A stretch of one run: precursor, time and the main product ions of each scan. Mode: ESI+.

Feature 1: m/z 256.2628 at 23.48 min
s over 30%: m/z 256.264
m 10 to 30%: m/z 67.057,67.955,71.085,83.048,91.052,97.065,99.001,102.092,125.069,159.115
w up to 10%: m/z 83.085,89.060,117.069,130.123,185.886,197.033,203.083

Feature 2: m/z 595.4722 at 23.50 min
s over 30%: m/z 595.474
m 10 to 30%: m/z 95.085,109.100,119.084,121.102,137.130
w up to 10%: m/z 63.042,67.067,69.068,79.056,81.073,85.063,97.101,107.086,131.087,145.097,147.115,149.131,159.118,161.134,169.098,190.167,191.111,201.166,203.183,286.184,325.276,390.248

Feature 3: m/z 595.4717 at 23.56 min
s over 30%: m/z 595.475
m 10 to 30%: m/z 91.056,95.086,121.102,133.100,139.109,145.100,163.151,171.117,173.135,201.164,249.221,263.235,334.416
w up to 10%: m/z 46.064,67.053,71.954,81.071,81.079,125.098,146.106,147.117,165.172,189.127,259.207,276.180,313.250,539.445

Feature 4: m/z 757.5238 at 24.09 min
s over 30%: m/z 55.055,81.072,97.029,121.101,123.116,135.117,161.132,261.219,405.267,757.526
m 10 to 30%: m/z 79.053,95.083,109.030,109.100,130.081,131.084,139.116,147.116,150.134,155.088,184.073,201.123,262.229,313.220,335.254,336.258,461.286,479.306

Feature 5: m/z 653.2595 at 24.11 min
s over 30%: m/z 549.249,566.252,653.264
m 10 to 30%: m/z 421.198,434.208,435.219,462.241,479.203,480.215,517.222,518.222,522.264,531.245,537.252,550.254,551.224,567.251,575.239,607.260,635.258
w up to 10%: m/z 465.252,481.222,516.200,521.257,547.233,565.241,576.240,594.246

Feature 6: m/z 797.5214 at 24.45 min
s over 30%: m/z 519.291,797.521
m 10 to 30%: m/z 99.049,275.039,521.308
w up to 10%: m/z 87.044,105.070,137.108,177.164,185.041,185.065,185.130,187.155,217.121,243.088,259.212,318.177,335.253,338.274,390.317,497.319,519.357,521.352,522.295,553.296,612.348,707.500,795.778

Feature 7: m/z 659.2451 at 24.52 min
s over 30%: m/z 659.250
m 10 to 30%: m/z 599.229
w up to 10%: m/z 45.038,77.038,253.033,317.243,341.137,353.143,381.193,459.273,493.439,496.176,514.795,539.215,549.202,551.202,551.228,552.205,559.238,577.256,583.225,585.209,587.235,600.239,609.199,627.224,628.214,643.253

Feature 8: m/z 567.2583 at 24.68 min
s over 30%: m/z 567.265
m 10 to 30%: m/z 81.069,95.049,105.071,107.086,119.085,121.102,137.093,147.117,168.087,171.117,215.172,275.183,310.306,406.215,437.194,463.244,476.368,517.226,539.270
w up to 10%: m/z 110.106,149.135,199.150,224.155,241.268,265.167,417.031,452.219

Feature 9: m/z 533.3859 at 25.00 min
s over 30%: m/z 145.028,177.055
m 10 to 30%: m/z 77.006,178.055
w up to 10%: m/z 57.070,69.045,85.099,97.101,105.001,119.090,121.105,125.094,129.897,139.075,149.057,150.053,162.030,166.121,191.068,217.078,255.996,273.190,282.197,291.201,345.211,409.924,531.395,533.392

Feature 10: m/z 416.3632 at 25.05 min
s over 30%: m/z 151.076
m 10 to 30%: m/z 150.068,152.078,416.360
w up to 10%: m/z 67.054,69.074,77.036,83.087,84.088,95.087,97.102,107.049,107.087,123.042,123.078,127.949,137.072,137.138,139.150,163.115,177.093,178.090,191.105,193.158,205.127,297.068,305.249,309.014

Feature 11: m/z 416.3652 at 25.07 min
s over 30%: m/z 151.075
m 10 to 30%: m/z 82.073,123.082,152.080,416.362
w up to 10%: m/z 57.069,69.070,69.081,71.087,81.032,81.069,85.103,95.086,95.099,111.117,123.108,133.099,135.075,138.069,150.070,153.021,175.074,182.096,205.119,222.095,257.108,299.155,339.214

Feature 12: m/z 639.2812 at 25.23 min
s over 30%: m/z 479.239,552.277,639.282
m 10 to 30%: m/z 480.237,493.251,547.228,551.270,581.361
w up to 10%: m/z 71.085,144.082,314.277,375.204,446.245,460.764,474.254,481.252,492.252,503.245,525.263,532.218,532.951,538.271,539.266,549.218,549.250,560.227,564.215,580.273

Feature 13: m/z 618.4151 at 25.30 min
s over 30%: m/z 533.257,561.251,618.417
m 10 to 30%: m/z 334.107,335.109,336.122,447.216,461.195,474.207,593.279
w up to 10%: m/z 151.074,163.132,164.070,173.063,200.073,261.224,341.301,445.205,446.209,473.198,475.215,501.236,533.300,536.245,562.250,565.293,600.393,616.404

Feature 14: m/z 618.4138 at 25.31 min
s over 30%: m/z 533.257,561.249,618.419
m 10 to 30%: m/z 334.107,336.124,447.216,473.198,474.204,475.210,593.278
w up to 10%: m/z 105.070,145.104,151.076,164.069,337.130,419.224,445.199,446.209,461.204,473.234,487.216,488.222,505.234,519.198,534.269,562.251,603.256,616.399

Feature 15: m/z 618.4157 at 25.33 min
s over 30%: m/z 533.255,561.250,593.274,618.417
m 10 to 30%: m/z 334.106,336.125,447.217,473.200,474.205,475.210,491.207
w up to 10%: m/z 335.112,337.126,432.198,445.206,446.211,461.195,478.241,486.203,487.211,501.231,502.225,505.219,519.206,534.267,562.258,589.241,616.399

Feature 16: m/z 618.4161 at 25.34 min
s over 30%: m/z 533.253,561.250
m 10 to 30%: m/z 446.210,474.204,475.214,593.280,618.414
w up to 10%: m/z 151.074,334.108,335.107,336.125,419.225,433.200,445.206,447.218,459.218,461.206,473.203,487.210,491.218,501.232,506.232,519.205,529.222,562.257,564.244,565.277,589.247

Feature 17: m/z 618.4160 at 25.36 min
s over 30%: m/z 533.255,561.249,593.275
m 10 to 30%: m/z 447.217,474.203,475.214,618.417
w up to 10%: m/z 336.123,419.224,432.201,433.203,445.203,446.211,459.218,473.197,473.236,478.234,487.211,491.207,501.227,505.224,506.227,519.199,519.215,529.224,562.253,565.274,589.241

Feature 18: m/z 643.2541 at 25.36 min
s over 30%: m/z 643.253
m 10 to 30%: m/z 113.105,171.103,183.119,197.121,399.030,419.224,447.211,467.367,475.212,491.233,528.725,543.224,564.241,565.486
w up to 10%: m/z 95.086,140.069,173.129,352.237,423.911,444.200,447.234,448.235,467.176,536.981,557.744,565.256,569.404

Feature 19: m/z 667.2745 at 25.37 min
s over 30%: m/z 580.268,667.276
m 10 to 30%: m/z 493.220,521.250,551.270,565.245,579.268,581.272
w up to 10%: m/z 354.159,428.158,479.203,488.183,494.229,505.221,517.217,522.256,547.231,548.235,549.247,551.228,553.263,561.220,566.241,575.234,576.229,607.255,608.260,636.260

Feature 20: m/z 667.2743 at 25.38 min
s over 30%: m/z 493.223,580.270,581.268,667.278
m 10 to 30%: m/z 494.227,521.253,547.235,551.267,565.242,566.250,575.227,576.230,579.264,607.255,608.259
w up to 10%: m/z 428.160,466.231,479.211,495.240,516.217,522.264,551.229,552.270,557.216,582.275,593.237,635.254,639.288

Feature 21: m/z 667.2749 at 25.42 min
s over 30%: m/z 580.269,667.277
m 10 to 30%: m/z 493.223,551.264,565.245,575.231,579.262,581.271,607.257,608.254
w up to 10%: m/z 428.162,429.168,479.213,494.229,515.208,516.216,517.222,521.257,522.260,547.233,548.239,551.229,552.274,566.252,576.236,582.276,589.251,635.254

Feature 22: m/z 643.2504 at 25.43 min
s over 30%: m/z 643.256
m 10 to 30%: m/z 83.087,111.084,121.066,121.101,153.126,479.233,518.705,541.275
w up to 10%: m/z 97.105,99.080,107.050,113.104,137.130,177.107,283.177,297.119,317.193,365.232,390.046,467.238,471.233,479.201,535.292,535.728,541.186,583.245,593.257

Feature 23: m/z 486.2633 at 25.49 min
s over 30%: m/z 71.085,73.028,81.071,85.029,91.038,95.086,97.027,99.044,121.100,132.978,140.992,145.049,169.018,174.990,179.007,186.968,203.010,250.072,278.113,310.100,323.107,335.148,357.140,358.144
m 10 to 30%: m/z 109.100,227.036,231.093,335.266

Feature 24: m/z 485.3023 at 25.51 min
s over 30%: m/z 485.302
m 10 to 30%: m/z 91.037,95.084,127.038,169.055,185.011,186.968,203.011,225.045,310.090,323.105,335.153,358.148
w up to 10%: m/z 57.032,83.084,97.030,130.998,161.947,183.035,205.012,205.091,255.121,273.085,278.090,279.082,332.151,356.154,359.147

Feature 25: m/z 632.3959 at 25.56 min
s over 30%: m/z 336.125,337.119,632.394
m 10 to 30%: m/z 133.065,137.058,291.288,591.474,616.402
w up to 10%: m/z 149.132,157.087,161.059,188.113,230.015,264.172,280.090,309.132,318.103,370.260,434.217,440.384,449.210,456.340,469.351,491.268,507.407,525.537,537.230,556.331

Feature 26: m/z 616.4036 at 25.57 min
s over 30%: m/z 334.107,616.402
m 10 to 30%: m/z 322.107,335.109
w up to 10%: m/z 55.054,87.935,97.101,111.083,116.052,119.087,121.099,133.086,149.060,151.075,151.148,174.057,187.149,231.179,235.167,334.157,336.120,398.008,399.127,477.279,506.430,598.379,604.400,614.467

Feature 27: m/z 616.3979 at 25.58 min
s over 30%: m/z 334.109,616.399
m 10 to 30%: m/z 89.058,164.074,335.112,336.123,614.475
w up to 10%: m/z 69.071,85.099,86.105,94.073,95.087,110.072,119.083,135.083,156.105,160.120,169.104,231.206,233.230,249.187,252.147,273.188,322.100,323.212,332.980,376.162,399.353

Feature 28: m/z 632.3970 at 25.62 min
s over 30%: m/z 336.121,632.393
m 10 to 30%: m/z 97.100,111.043,137.061,164.073,200.073,201.068,321.097,337.128,353.262,519.408
w up to 10%: m/z 109.102,110.070,174.089,213.118,268.197,277.772,336.171,338.157,401.055,431.343,453.357,507.291,550.239,599.405,617.418,617.473

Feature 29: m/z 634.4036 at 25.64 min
s over 30%: m/z 336.122,616.404,634.409
m 10 to 30%: m/z 46.036,57.035,85.099,139.064,175.113,191.109,206.210,212.068,213.118,306.108,309.190,318.177,323.181,337.135,337.268,535.732,578.273,617.419,618.404,631.280,632.383
w up to 10%: m/z 322.115,376.209,545.214,619.241

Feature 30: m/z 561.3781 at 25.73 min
s over 30%: m/z 113.106,177.054
m 10 to 30%: m/z 145.029,178.058,561.382
w up to 10%: m/z 55.019,55.058,57.035,71.087,83.087,95.083,97.102,100.087,114.108,121.101,133.085,140.122,140.910,195.072,215.177,253.148,275.098,368.332,487.335

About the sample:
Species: Nepenthes x ventrata
Mass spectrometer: Bruker Daltonics maXis series
Method: concentrated injection, positive mode
Extract: polar (methanol buffer)
Time: 72 h
Material: leaf blade
Treatment: untreated (no prey)
Dataset: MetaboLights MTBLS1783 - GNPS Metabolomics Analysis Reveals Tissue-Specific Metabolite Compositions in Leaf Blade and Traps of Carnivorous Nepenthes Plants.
